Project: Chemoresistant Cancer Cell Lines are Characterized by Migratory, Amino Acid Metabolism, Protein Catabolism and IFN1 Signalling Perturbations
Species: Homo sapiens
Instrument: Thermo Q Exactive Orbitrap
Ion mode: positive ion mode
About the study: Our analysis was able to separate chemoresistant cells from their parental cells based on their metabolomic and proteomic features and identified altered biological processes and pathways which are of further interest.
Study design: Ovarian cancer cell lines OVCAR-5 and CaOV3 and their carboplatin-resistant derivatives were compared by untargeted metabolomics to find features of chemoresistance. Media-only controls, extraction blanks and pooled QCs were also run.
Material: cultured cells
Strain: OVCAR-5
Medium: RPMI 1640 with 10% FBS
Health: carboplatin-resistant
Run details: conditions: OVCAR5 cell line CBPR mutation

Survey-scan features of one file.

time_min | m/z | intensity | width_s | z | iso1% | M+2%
20.08 | 146.9961 | 6.3e5 | 5 | - | - | -
20.12 | 711.8630 | 6.7e5 | 11 | - | - | -
20.12 | 830.7567 | 5.7e5 | 9 | - | - | -
20.14 | 621.6936 | 1.6e6 | 11 | - | - | -
20.14 | 144.9727 | 1.4e6 | 31 | - | - | -
20.14 | 618.1987 | 1.1e6 | 11 | - | - | -
20.15 | 621.8195 | 1.2e6 | 5 | - | - | -
20.17 | 766.7752 | 5.9e5 | 12 | - | - | -
20.17 | 209.9149 | 5.7e5 | 52 | - | - | -
20.20 | 828.0889 | 1.4e6 | 6 | 2 | 54 | -
20.20 | 360.0326 | 1.2e6 | 7 | - | - | -
20.21 | 621.5693 | 2.2e6 | 11 | - | - | -
20.21 | 374.2365 | 2.2e6 | 194 | - | - | -
20.21 | 344.0586 | 7.3e5 | 8 | - | - | -
20.21 | 300.2039 | 5.8e5 | 18 | - | - | -
20.23 | 369.2494 | 2.2e6 | 16 | 1 | 25 | -
20.23 | 617.9475 | 1.8e6 | 8 | - | - | -
20.23 | 351.2502 | 1.6e6 | 82 | - | - | -
20.23 | 185.1284 | 1.5e6 | 13 | 2 | 17 | -
20.23 | 243.1580 | 1.0e6 | 12 | - | - | -
20.23 | 387.2486 | 9.3e5 | 78 | - | - | -
20.23 | 664.7410 | 6.1e5 | 11 | - | - | -
20.23 | 144.9382 | 6.1e5 | 12 | - | - | -
20.24 | 710.0774 | 3.3e6 | 29 | - | - | -
20.24 | 621.1932 | 2.0e6 | 7 | - | - | -
20.24 | 712.0069 | 1.0e6 | 6 | - | - | -
20.24 | 146.9682 | 8.2e5 | 78 | - | - | -
20.24 | 706.3685 | 7.6e5 | 7 | - | - | -
20.26 | 144.9589 | 9.5e5 | 6 | - | - | -
20.28 | 828.4220 | 1.3e6 | 6 | - | - | -
20.28 | 145.0010 | 9.2e5 | 6 | - | - | -
20.29 | 194.1174 | 1.5e6 | 274 | - | - | -
20.29 | 828.2561 | 1.1e6 | 14 | - | - | -
20.29 | 701.4926 | 7.2e5 | 61 | - | - | -
20.29 | 120.9823 | 6.9e5 | 150 | - | - | -
20.31 | 144.9869 | 3.1e6 | 6 | - | - | -
20.31 | 710.2208 | 2.8e6 | 30 | - | - | -
20.31 | 357.2495 | 1.2e6 | 15 | 1 | 21 | -
20.31 | 144.9276 | 1.1e6 | 33 | - | - | -
20.31 | 179.1284 | 7.2e5 | 13 | 2 | 25 | -
20.34 | 621.3182 | 2.3e6 | 32 | - | - | -
20.34 | 146.9592 | 5.5e5 | 11 | - | - | -
20.35 | 621.4436 | 2.3e6 | 40 | - | - | -
20.35 | 144.9630 | 1.3e6 | 7 | - | - | -
20.37 | 145.0042 | 1.3e6 | 6 | - | - | -
20.37 | 828.7564 | 5.5e5 | 19 | - | - | -
20.38 | 123.9645 | 2.5e6 | 364 | - | - | -
20.38 | 618.1988 | 9.5e5 | 9 | - | - | -
20.40 | 709.6488 | 9.5e5 | 12 | - | - | -
20.40 | 144.9585 | 7.8e5 | 9 | - | - | -
20.40 | 664.6087 | 7.0e5 | 4 | - | - | -
20.45 | 710.3629 | 1.7e6 | 20 | - | - | -
20.46 | 621.0684 | 1.2e6 | 6 | - | - | -
20.49 | 710.5069 | 1.0e6 | 4 | - | - | -
20.52 | 709.7915 | 2.1e6 | 23 | - | - | -
20.52 | 145.0011 | 1.2e6 | 5 | - | - | -
20.52 | 144.9666 | 9.7e5 | 8 | - | - | -
20.52 | 285.2411 | 9.5e5 | 50 | - | - | -
20.52 | 178.0862 | 8.3e5 | 196 | - | - | -
20.54 | 351.7517 | 7.0e5 | 7 | - | - | -
20.54 | 706.2249 | 6.2e5 | 9 | - | - | -
20.54 | 242.8803 | 5.7e5 | 56 | - | - | -
20.57 | 146.9852 | 1.3e6 | 20 | - | - | -
20.57 | 712.1491 | 6.3e5 | 9 | - | - | -
20.57 | 828.7575 | 5.6e5 | 6 | - | - | -
20.59 | 475.3257 | 1.3e6 | 117 | - | - | -
20.60 | 618.1988 | 9.2e5 | 5 | - | - | -
20.63 | 144.9613 | 1.0e6 | 4 | - | - | -
20.65 | 621.5686 | 1.7e6 | 7 | - | - | -
20.71 | 145.0047 | 1.0e6 | 7 | - | - | -
20.71 | 993.5038 | 5.9e5 | 8 | - | - | -
20.74 | 205.1549 | 8.2e5 | 14 | - | - | -
20.76 | 145.0003 | 6.9e5 | 5 | - | - | -
20.77 | 139.0180 | 9.0e5 | 302 | - | - | -
20.77 | 97.9915 | 8.9e5 | 60 | - | - | -
20.77 | 128.9535 | 8.0e5 | 43 | - | - | -
20.85 | 618.0727 | 7.6e5 | 5 | - | - | -
20.87 | 144.9728 | 1.1e6 | 31 | - | - | -
20.88 | 141.1136 | 1.6e6 | 110 | - | - | -
20.88 | 621.6927 | 9.7e5 | 5 | - | - | -
20.90 | 144.9665 | 7.8e5 | 16 | - | - | -
20.90 | 621.0677 | 6.1e5 | 17 | - | - | -
20.99 | 144.9609 | 6.9e5 | 7 | - | - | -
21.02 | 234.0771 | 2.1e6 | 120 | - | - | -
21.10 | 252.1630 | 1.1e6 | 11 | 2 | 23 | -
21.16 | 155.0791 | 2.0e6 | 13 | - | - | -
21.16 | 177.0870 | 1.6e6 | 13 | - | - | -
21.16 | 265.1870 | 1.0e6 | 7 | - | - | -
21.16 | 166.9802 | 8.8e5 | 170 | - | - | -
21.16 | 134.0944 | 5.8e5 | 14 | - | - | -
21.18 | 344.1848 | 1.9e6 | 12 | 1 | 18 | -
21.18 | 97.9915 | 7.3e5 | 17 | - | - | -
21.18 | 177.0613 | 5.6e5 | 15 | - | - | -
21.24 | 145.0056 | 7.5e5 | 6 | - | - | -
21.27 | 343.6458 | 1.4e6 | 61 | - | - | -
21.30 | 621.4434 | 1.0e6 | 33 | - | - | -
21.32 | 164.9815 | 1.4e6 | 188 | - | - | -
21.41 | 161.1285 | 3.0e6 | 12 | 1 | 12 | -
21.41 | 97.9915 | 7.3e5 | 8 | - | - | -
21.43 | 162.9846 | 2.1e6 | 189 | - | - | -
